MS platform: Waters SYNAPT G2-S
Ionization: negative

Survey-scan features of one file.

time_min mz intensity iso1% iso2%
3.91 193.035 2.8e3 - -
3.91 387.203 2.0e3 - -
3.91 449.146 9.1e2 - -
3.91 481.139 8.4e2 - -
3.91 521.131 4.3e2 - -
3.91 341.125 3.5e2 - -
3.91 638.148 3.3e2 - -
3.91 567.079 3.1e2 - -
3.93 285.182 3.1e3 - -
3.93 374.089 1.8e3 - -
3.93 447.093 1.7e3 - -
3.93 287.150 9.5e2 - -
3.93 322.129 5.8e2 - -
3.93 268.118 5.1e2 - -
3.93 352.022 4.6e2 - -
3.93 451.158 4.4e2 - -
3.93 491.086 4.2e2 - -
3.93 322.013 3.7e2 - -
3.93 255.124 3.5e2 - -
3.95 403.197 8.1e2 25 -
3.95 191.074 7.9e2 - -
3.95 184.097 4.5e2 - -
3.95 325.094 4.2e2 - -
3.95 407.098 3.0e2 - -
3.96 251.129 1.9e3 18 -
3.96 603.067 1.6e3 - -
3.96 347.135 1.4e3 - -
3.96 199.098 9.5e2 - -
3.96 411.080 8.0e2 - -
3.96 232.874 6.4e2 - -
3.96 387.129 5.1e2 - -
3.96 315.193 4.6e2 - -
3.96 271.027 4.1e2 - -
3.96 301.003 3.8e2 - -
3.98 591.173 3.5e3 22 -
3.98 351.018 2.5e3 - -
3.98 282.135 2.3e3 - -
3.98 329.067 8.6e2 - -
3.98 247.155 7.0e2 - -
3.98 635.035 3.2e2 - -
